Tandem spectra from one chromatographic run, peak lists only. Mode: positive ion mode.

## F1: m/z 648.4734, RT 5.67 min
# High, 33-100%
175.131, 337.105
# Mid, 8-33%
99.075, 108.080, 115.071, 117.088, 137.102, 166.126, 204.152, 233.175, 291.217, 338.106, 367.268
# Low, 0-8%
157.120

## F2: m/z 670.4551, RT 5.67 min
# High, 33-100%
670.454
# Mid, 8-33%
667.455, 667.786, 668.459
# Low, 0-8%
117.087, 225.040, 316.165, 345.164, 457.254, 639.139, 667.969, 668.133, 668.812, 668.898

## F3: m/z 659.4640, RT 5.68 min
# High, 33-100%
117.088, 186.121, 215.147, 244.166, 273.188, 447.292, 657.491
# Mid, 8-33%
81.026, 157.101, 157.120, 233.177, 389.249, 563.374, 659.469

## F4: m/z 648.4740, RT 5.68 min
# High, 33-100%
117.087, 337.105
# Mid, 8-33%
87.040, 99.076, 108.082, 115.071, 137.104, 166.126, 175.131, 204.152, 233.174, 262.196, 291.216, 338.111

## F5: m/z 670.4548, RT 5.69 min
# High, 33-100%
670.456
# Mid, 8-33%
667.454, 667.510, 667.784, 668.123
# Low, 0-8%
145.120, 193.158, 244.162, 360.245, 365.135, 659.969, 667.412, 667.968, 668.462

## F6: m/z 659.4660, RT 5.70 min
# High, 33-100%
81.025, 115.071, 117.087, 175.134, 185.114, 186.121, 215.143, 247.827, 273.182, 331.220, 389.253, 447.295, 505.340, 657.486

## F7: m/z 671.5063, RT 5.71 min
# High, 33-100%
669.448, 669.949, 671.507
# Mid, 8-33%
667.786, 668.122, 668.456
# Low, 0-8%
186.117, 279.197, 622.423, 667.461, 667.936, 668.513, 668.793, 668.964

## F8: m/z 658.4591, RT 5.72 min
# High, 33-100%
157.099, 185.113, 214.134, 655.437, 655.928
# Mid, 8-33%
81.025, 115.071, 117.088, 156.093, 186.123, 215.144, 233.171, 244.165, 313.200

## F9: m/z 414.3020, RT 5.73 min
# High, 33-100%
120.040, 138.052, 139.110
# Mid, 8-33%
83.075, 111.077, 111.112, 139.147, 140.110, 177.090, 215.126, 240.133, 245.282, 258.142, 394.343

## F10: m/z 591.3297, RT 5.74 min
# High, 33-100%
467.202, 591.329
# Mid, 8-33%
138.051, 264.157, 355.068, 356.077, 371.097, 468.216, 588.448, 589.441
# Low, 0-8%
174.057, 239.093, 357.067, 571.424

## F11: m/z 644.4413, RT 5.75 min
# High, 33-100%
87.039, 108.081, 115.072, 117.087, 137.103, 175.131, 200.121, 233.178
# Mid, 8-33%
99.075, 101.092, 157.120, 176.133, 291.215, 641.469

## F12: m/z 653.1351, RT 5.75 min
# High, 33-100%
337.105
# Mid, 8-33%
108.081, 338.107
# Low, 0-8%
99.076, 117.087, 137.103, 166.123, 175.128, 186.122, 195.145, 195.802, 215.143, 447.286, 651.430

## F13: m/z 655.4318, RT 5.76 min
# High, 33-100%
337.103, 338.107, 655.434
# Mid, 8-33%
108.082, 117.088, 137.103, 157.101, 157.119, 215.147, 233.175, 389.255, 505.335, 652.400, 653.469

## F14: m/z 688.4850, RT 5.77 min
# High, 33-100%
99.078, 117.087, 157.103, 186.122, 215.143, 244.165, 302.206, 389.250, 447.288, 621.412, 685.444, 685.494, 686.493, 688.485

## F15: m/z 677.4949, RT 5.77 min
# High, 33-100%
337.105, 365.136
# Mid, 8-33%
108.081, 117.087, 137.103, 166.122, 175.132, 204.152, 233.174, 291.218, 366.145, 675.450
# Low, 0-8%
115.071, 176.133

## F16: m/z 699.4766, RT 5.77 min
# High, 33-100%
699.475
# Mid, 8-33%
175.130
# Low, 0-8%
117.084, 189.137, 254.147, 273.189, 281.172, 302.204, 337.104, 401.345, 696.428, 696.978, 697.411, 697.470

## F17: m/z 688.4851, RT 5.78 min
# High, 33-100%
117.087, 186.122, 215.143, 244.166, 686.447
# Mid, 8-33%
99.073, 175.130, 233.177, 302.207, 389.257, 505.333, 621.412, 685.466, 686.951

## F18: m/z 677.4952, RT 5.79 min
# High, 33-100%
108.081, 175.133, 233.174, 337.105, 365.136
# Mid, 8-33%
99.075, 115.071, 117.086, 137.102, 157.120, 166.124, 204.154, 366.137, 675.453

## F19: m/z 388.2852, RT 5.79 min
# High, 33-100%
206.116, 232.132, 250.144
# Mid, 8-33%
120.039, 138.052, 188.106, 233.136, 251.146, 252.124, 388.286
# Low, 0-8%
83.079, 137.043, 158.054, 204.136

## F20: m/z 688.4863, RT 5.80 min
# High, 33-100%
117.087, 186.121, 215.144, 244.165, 686.452, 686.952
# Mid, 8-33%
115.072, 175.133, 233.173, 389.251, 447.289, 505.333, 563.377, 679.460

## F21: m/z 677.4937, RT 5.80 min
# High, 33-100%
108.082, 175.131, 233.174, 337.104, 365.135
# Mid, 8-33%
115.071, 117.086, 137.103, 166.127, 204.153, 291.218, 338.107, 366.137, 675.461

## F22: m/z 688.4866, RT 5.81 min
# High, 33-100%
117.087, 157.101, 186.122, 215.143, 686.449, 686.955
# Mid, 8-33%
175.130, 244.164, 273.188, 302.207, 447.294, 505.334, 563.376, 685.482

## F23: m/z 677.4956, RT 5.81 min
# High, 33-100%
108.082, 117.088, 175.131, 337.105, 365.135
# Mid, 8-33%
115.072, 137.103, 157.120, 166.125, 204.153, 233.173, 262.195, 291.216, 366.138

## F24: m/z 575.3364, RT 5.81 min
# High, 33-100%
575.334
# Mid, 8-33%
253.084, 377.210, 451.213
# Low, 0-8%
261.111, 263.002, 284.068, 309.115, 337.094, 365.130, 378.214, 452.217, 572.421, 573.427

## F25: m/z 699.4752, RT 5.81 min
# High, 33-100%
699.477
# Low, 0-8%
101.094, 157.100, 175.131, 186.121, 215.147, 244.163, 337.102, 390.253, 429.280, 505.343, 696.982, 697.472, 697.520

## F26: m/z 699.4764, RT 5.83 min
# High, 33-100%
699.475
# Low, 0-8%
115.073, 157.105, 166.126, 185.115, 186.122, 233.172, 244.163, 505.340, 696.417, 696.485, 697.436, 697.496, 697.552

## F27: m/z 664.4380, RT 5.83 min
# High, 33-100%
664.436
# Mid, 8-33%
337.098, 390.257, 409.264, 438.283, 467.805, 661.461, 662.442
# Low, 0-8%
117.088, 204.150, 267.177, 525.844, 551.334, 662.496

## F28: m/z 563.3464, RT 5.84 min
# High, 33-100%
424.198, 425.208, 563.348
# Mid, 8-33%
349.118, 367.125, 407.202, 426.212, 561.402
# Low, 0-8%
281.286, 368.136, 408.195, 426.167, 560.371, 561.487

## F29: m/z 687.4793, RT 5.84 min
# High, 33-100%
185.114, 684.451, 684.956, 685.455
# Mid, 8-33%
81.026, 115.073, 117.088, 156.090, 157.100, 175.137, 244.162, 389.251, 447.295, 563.385

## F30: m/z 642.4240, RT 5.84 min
# High, 33-100%
117.089, 642.425
# Mid, 8-33%
87.038, 108.080, 137.106, 157.122, 166.124, 175.130, 195.149, 233.176, 291.213, 337.110, 407.313, 639.383

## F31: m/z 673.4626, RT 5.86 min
# High, 33-100%
87.039, 175.132, 200.121, 365.136, 671.468, 671.504
# Mid, 8-33%
81.025, 99.077, 117.087, 157.121, 204.151, 229.140, 233.177, 671.431

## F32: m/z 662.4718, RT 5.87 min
# High, 33-100%
87.040, 117.089, 175.128, 233.173, 247.828, 267.180, 380.247, 409.268, 438.283, 447.291, 467.307, 496.335, 658.926, 659.428

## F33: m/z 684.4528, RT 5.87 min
# High, 33-100%
684.455
# Mid, 8-33%
297.027, 315.033, 338.107, 366.139, 680.941, 681.443
# Low, 0-8%
185.114, 221.010, 223.022, 365.128, 367.142, 427.166, 681.958

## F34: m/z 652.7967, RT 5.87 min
# High, 33-100%
337.104
# Mid, 8-33%
166.124, 175.130, 215.150, 338.106
# Low, 0-8%
99.075, 108.082, 115.070, 117.087, 137.102, 195.802, 273.192, 291.217, 389.253

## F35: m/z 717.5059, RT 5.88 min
# High, 33-100%
117.087, 186.123, 215.142, 233.173, 244.166, 563.383, 715.484, 715.535
# Mid, 8-33%
175.131, 299.734, 389.263, 505.335, 621.414, 679.458

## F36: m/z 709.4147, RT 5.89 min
# High, 33-100%
365.136, 707.397, 709.412
# Mid, 8-33%
108.082, 117.088, 137.103, 166.124, 175.131, 233.172, 262.196, 337.111, 366.139, 707.485, 707.563

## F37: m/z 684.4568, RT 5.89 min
# High, 33-100%
684.454
# Mid, 8-33%
297.020, 365.135, 427.155, 680.938, 681.448, 682.459
# Low, 0-8%
87.039, 175.143, 217.104, 366.144, 680.436, 681.510, 681.982

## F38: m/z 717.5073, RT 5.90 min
# High, 33-100%
81.024, 99.075, 115.071, 157.101, 175.133, 186.123, 215.145, 244.165, 273.188, 389.249, 447.294, 505.330, 563.379, 717.503

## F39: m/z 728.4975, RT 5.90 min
# High, 33-100%
337.104, 728.499
# Mid, 8-33%
338.106, 724.965, 725.469
# Low, 0-8%
117.086, 175.131, 244.164, 389.253, 505.333, 724.464, 725.970, 726.016, 726.512

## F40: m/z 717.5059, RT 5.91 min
# High, 33-100%
117.087, 175.131, 186.123, 215.141, 244.165, 302.206, 447.294, 621.423
# Mid, 8-33%
157.100, 233.170, 273.186, 389.251, 505.333, 717.507

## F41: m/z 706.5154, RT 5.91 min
# High, 33-100%
108.082, 117.087, 137.103, 166.127, 175.130, 233.174, 291.215, 365.137, 702.952, 703.454
# Mid, 8-33%
99.077, 157.120, 337.100, 366.138

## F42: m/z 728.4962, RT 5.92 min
# High, 33-100%
728.497
# Mid, 8-33%
337.103, 724.969
# Low, 0-8%
108.079, 117.088, 157.105, 175.133, 186.122, 215.145, 244.164, 338.107, 724.458, 725.466, 726.002

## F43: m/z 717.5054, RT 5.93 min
# High, 33-100%
117.086, 157.102, 175.131, 186.122, 215.144, 244.165, 273.185, 389.254, 447.295
# Mid, 8-33%
233.173, 302.207, 505.339, 563.374, 621.420

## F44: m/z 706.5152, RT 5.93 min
# High, 33-100%
108.082, 115.071, 117.087, 137.104, 175.131, 233.174, 262.194, 365.137, 702.956, 703.466
# Mid, 8-33%
99.077, 166.126, 204.153, 291.218

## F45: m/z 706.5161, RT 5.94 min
# High, 33-100%
108.081, 117.086, 137.103, 175.131, 204.152, 233.176, 365.134, 702.957
# Mid, 8-33%
99.076, 115.073, 157.117, 262.198, 291.219, 703.531

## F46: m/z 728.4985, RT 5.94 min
# High, 33-100%
728.496
# Low, 0-8%
157.096, 157.121, 175.131, 302.211, 337.098, 505.347, 679.455, 680.470, 724.466, 724.962, 725.482, 726.018, 726.527

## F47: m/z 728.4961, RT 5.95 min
# High, 33-100%
728.497
# Low, 0-8%
117.086, 166.125, 175.131, 186.122, 215.145, 273.186, 331.218, 337.100, 724.969, 725.470, 726.016, 726.462, 726.514

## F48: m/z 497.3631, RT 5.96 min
# High, 33-100%
355.261, 494.567, 495.568, 497.359
# Mid, 8-33%
120.042, 150.051, 183.096, 195.099, 339.236, 356.262, 381.799, 404.040, 495.295, 495.364

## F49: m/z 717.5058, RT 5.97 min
# High, 33-100%
117.086, 175.131, 186.122, 215.145, 244.164, 273.187, 302.206, 713.975, 714.477
# Mid, 8-33%
185.113, 214.136, 447.293, 505.337, 713.467

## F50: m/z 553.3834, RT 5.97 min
# High, 33-100%
550.629, 551.632, 553.382
# Mid, 8-33%
471.364
# Low, 0-8%
106.028, 298.351, 298.922, 363.132, 368.248, 420.205, 472.367, 551.410, 551.468

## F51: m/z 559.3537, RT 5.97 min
# High, 33-100%
420.202, 421.212, 559.350
# Mid, 8-33%
138.054, 228.134, 337.100, 345.122, 363.127, 363.158, 403.204, 404.197, 422.211, 556.430, 557.434

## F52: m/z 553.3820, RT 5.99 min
# High, 33-100%
550.629, 551.636, 553.383
# Mid, 8-33%
471.365
# Low, 0-8%
115.105, 184.119, 185.130, 299.346, 419.217, 472.337, 550.428, 551.404, 551.434

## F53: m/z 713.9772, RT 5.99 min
# High, 33-100%
713.975
# Mid, 8-33%
117.085, 186.125, 214.135, 243.156, 244.166, 273.183, 389.250, 447.295, 505.330, 619.404, 711.520, 712.467
# Low, 0-8%
272.183

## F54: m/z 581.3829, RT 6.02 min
# High, 33-100%
113.128, 241.122, 242.122
# Mid, 8-33%
114.133, 117.011, 161.056, 179.068, 226.102, 451.252, 578.657
# Low, 0-8%
107.083, 121.069, 265.145, 339.123

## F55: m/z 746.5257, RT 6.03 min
# High, 33-100%
117.087, 175.130, 186.124, 215.144, 233.172, 743.564, 744.564, 744.839
# Mid, 8-33%
244.174, 273.186, 447.293, 505.334, 563.377, 621.419

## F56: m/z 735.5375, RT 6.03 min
# High, 33-100%
99.076, 117.088, 137.102, 145.118, 166.124, 175.131, 204.150, 233.174, 262.196, 291.219, 733.548
# Mid, 8-33%
157.120, 215.144, 337.106

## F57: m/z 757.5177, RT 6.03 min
# High, 33-100%
757.518
# Mid, 8-33%
755.598
# Low, 0-8%
117.086, 175.124, 211.135, 271.716, 302.210, 445.230, 537.491, 621.418, 747.021, 755.041, 755.445, 755.523

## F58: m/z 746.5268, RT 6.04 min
# High, 33-100%
117.086, 186.123, 215.145, 244.167, 273.185, 302.208, 389.247, 447.293, 744.848
# Mid, 8-33%
157.100, 175.131, 331.221, 563.373, 621.418

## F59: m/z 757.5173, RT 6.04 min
# High, 33-100%
757.518
# Low, 0-8%
157.119, 175.129, 233.175, 244.166, 331.232, 445.230, 563.385, 735.488, 746.526, 755.042, 755.543, 755.607, 755.988

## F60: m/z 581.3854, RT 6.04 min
# High, 33-100%
113.130, 241.122
# Mid, 8-33%
121.060, 124.084, 175.111, 179.073, 242.127, 265.143, 337.109, 451.245, 578.663, 579.427, 579.490, 579.657

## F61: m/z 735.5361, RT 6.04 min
# High, 33-100%
108.082, 117.086, 137.104, 166.126, 175.130, 195.145, 204.153, 233.171, 291.217
# Mid, 8-33%
99.075, 115.069, 157.119, 262.194, 438.287

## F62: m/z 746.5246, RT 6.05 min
# High, 33-100%
117.087, 175.132, 186.122, 215.143, 233.175, 244.165, 273.185, 302.208, 447.293, 563.380, 744.842
# Mid, 8-33%
101.091, 115.071, 679.464

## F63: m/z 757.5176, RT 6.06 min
# High, 33-100%
757.517
# Low, 0-8%
117.086, 157.119, 166.124, 186.118, 233.175, 331.214, 337.102, 389.244, 447.294, 563.374, 755.036, 755.545, 755.603

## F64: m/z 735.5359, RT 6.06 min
# High, 33-100%
108.080, 117.087, 137.104, 157.120, 166.125, 175.131, 204.155, 233.174
# Mid, 8-33%
99.075, 115.073, 262.196, 291.213, 367.270, 425.309

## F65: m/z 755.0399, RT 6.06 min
# High, 33-100%
186.119, 233.174, 337.108, 389.255, 505.343, 621.438, 752.560, 753.486, 755.039
# Mid, 8-33%
117.089, 445.298, 489.330, 681.468, 747.031

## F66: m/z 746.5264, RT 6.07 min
# High, 33-100%
117.087, 186.122, 215.144, 244.165, 273.187, 302.209, 331.231, 447.295, 505.333
# Mid, 8-33%
99.076, 157.102, 175.130, 563.375, 744.843

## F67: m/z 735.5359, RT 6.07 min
# High, 33-100%
108.081, 115.072, 117.088, 137.103, 166.125, 175.132, 233.173, 291.219
# Mid, 8-33%
87.039, 99.075, 101.093, 157.119, 195.148, 204.152

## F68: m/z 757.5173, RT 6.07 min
# High, 33-100%
757.517
# Low, 0-8%
117.087, 157.098, 175.131, 186.126, 337.097, 505.330, 737.518, 753.496, 754.541, 755.040, 755.530, 755.597, 756.013

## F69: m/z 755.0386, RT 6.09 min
# High, 33-100%
117.085, 175.131, 186.123, 215.146, 302.210, 337.103, 621.404, 746.522, 751.553, 753.486, 755.033
# Mid, 8-33%
81.026, 505.336, 747.027

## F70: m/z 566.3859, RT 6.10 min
# High, 33-100%
291.196
# Mid, 8-33%
120.037, 121.059, 135.073, 179.070, 249.183, 292.197, 298.105, 310.302
# Low, 0-8%
137.054, 293.206, 428.252, 563.349, 563.428

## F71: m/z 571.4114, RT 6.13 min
# High, 33-100%
81.026, 115.108, 173.151, 185.133, 214.152, 569.440
# Mid, 8-33%
115.073, 117.087, 133.084, 231.194, 289.237, 337.106, 429.285, 445.312

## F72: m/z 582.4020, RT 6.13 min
# High, 33-100%
582.404
# Mid, 8-33%
241.122
# Low, 0-8%
113.129, 117.016, 121.063, 138.050, 161.057, 173.147, 214.151, 242.128, 277.143, 337.109, 558.016, 579.405

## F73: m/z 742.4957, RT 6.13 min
# High, 33-100%
742.491
# Mid, 8-33%
186.124, 739.570, 740.527
# Low, 0-8%
99.075, 115.071, 117.085, 244.168, 302.207, 389.257, 447.293, 505.329, 563.367, 679.451

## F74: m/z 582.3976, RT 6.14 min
# High, 33-100%
582.404
# Mid, 8-33%
113.128, 241.121
# Low, 0-8%
115.107, 121.061, 149.057, 161.056, 173.154, 179.068, 195.065, 307.185, 337.105, 451.253, 579.923

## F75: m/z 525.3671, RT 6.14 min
# High, 33-100%
386.219, 387.227, 522.596, 525.368
# Mid, 8-33%
260.075, 329.147, 369.220, 388.230, 523.598
# Low, 0-8%
255.153, 311.140, 330.158, 370.213, 389.229

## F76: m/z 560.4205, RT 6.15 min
# High, 33-100%
115.107, 117.085, 175.130
# Mid, 8-33%
132.984, 146.061, 151.108, 167.098, 173.152, 174.147, 176.128, 190.117, 234.186, 349.250, 425.309

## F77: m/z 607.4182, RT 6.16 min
# High, 33-100%
607.417
# Mid, 8-33%
605.422
# Low, 0-8%
229.207, 293.169, 337.100, 365.125, 421.352, 451.060, 451.339, 590.542, 604.434, 605.278, 605.382, 605.474

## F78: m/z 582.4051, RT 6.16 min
# High, 33-100%
582.400
# Mid, 8-33%
113.129
# Low, 0-8%
149.056, 161.059, 179.069, 195.064, 195.148, 215.119, 291.208, 579.434, 579.661, 580.424, 580.514, 580.669

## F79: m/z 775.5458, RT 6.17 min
# High, 33-100%
117.088, 175.128, 186.121, 215.143, 233.174, 244.165, 273.187, 331.222, 505.329, 621.420
# Mid, 8-33%
81.027, 251.185, 302.204, 447.292

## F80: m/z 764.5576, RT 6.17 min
# High, 33-100%
108.083, 117.086, 137.104, 166.123, 175.129, 233.174, 262.191, 291.217
# Mid, 8-33%
99.076, 101.090, 157.123, 195.148, 204.154, 367.269

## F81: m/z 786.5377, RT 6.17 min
# High, 33-100%
786.537
# Mid, 8-33%
784.555
# Low, 0-8%
115.071, 175.129, 273.183, 365.134, 366.144, 691.492, 783.534, 783.576, 783.640, 783.871, 784.053, 784.210

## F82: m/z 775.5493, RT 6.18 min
# High, 33-100%
99.077, 117.088, 175.134, 186.122, 215.143, 244.166, 273.185, 302.209, 563.375, 679.462
# Mid, 8-33%
185.117, 233.174, 331.228, 389.250

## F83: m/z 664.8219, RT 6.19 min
# High, 33-100%
108.081, 115.071, 117.088, 175.129
# Mid, 8-33%
87.037, 99.078, 137.104, 195.149, 233.175, 291.216, 607.394, 661.353, 661.451, 661.948

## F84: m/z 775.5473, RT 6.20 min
# High, 33-100%
99.076, 117.087, 157.118, 175.131, 186.123, 215.145, 244.164, 273.185, 302.208, 331.225, 389.255, 447.295, 505.335, 621.417

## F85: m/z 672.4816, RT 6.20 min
# High, 33-100%
108.081, 117.087, 137.104, 166.125, 175.129, 215.149
# Mid, 8-33%
87.037, 157.105, 186.122, 195.146, 233.171, 235.163, 331.231, 563.374

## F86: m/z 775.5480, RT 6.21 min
# High, 33-100%
117.086, 157.101, 175.131, 186.123, 215.143, 244.166, 273.187, 302.207, 331.228, 447.295, 505.335, 563.378, 621.419, 772.018

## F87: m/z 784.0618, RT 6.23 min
# High, 33-100%
117.087, 186.124, 447.292, 784.064
# Mid, 8-33%
157.099, 215.143, 233.168, 273.186, 302.204, 365.135, 621.416, 781.494, 781.543, 782.081

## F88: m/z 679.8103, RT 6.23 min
# High, 33-100%
337.102, 365.136
# Mid, 8-33%
366.140
# Low, 0-8%
81.025, 108.083, 175.133, 186.124, 247.830, 338.111, 389.259, 409.770, 438.286, 467.306, 496.329

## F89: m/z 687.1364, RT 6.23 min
# High, 33-100%
687.134
# Mid, 8-33%
117.087, 175.131, 685.473
# Low, 0-8%
157.119, 175.088, 291.227, 325.218, 438.293, 563.378, 603.433, 679.457, 684.496, 685.147

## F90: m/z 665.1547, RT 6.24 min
# High, 33-100%
108.082, 117.087, 175.131, 233.172
# Mid, 8-33%
99.074, 101.091, 115.070, 137.105, 157.121, 166.127, 176.132, 195.149, 291.210, 663.452

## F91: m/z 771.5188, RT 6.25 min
# High, 33-100%
771.514
# Mid, 8-33%
115.071, 117.086, 175.130, 186.120, 215.143, 244.163, 273.186, 389.252, 447.294, 505.337, 563.374, 621.419, 769.669

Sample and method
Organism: Homo sapiens
Instrument: maXis
Study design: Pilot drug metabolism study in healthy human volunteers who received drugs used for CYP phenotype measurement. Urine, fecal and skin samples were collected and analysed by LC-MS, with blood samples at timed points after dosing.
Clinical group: healthy
Material: skin
Project: DrugMetabolism
Keywords: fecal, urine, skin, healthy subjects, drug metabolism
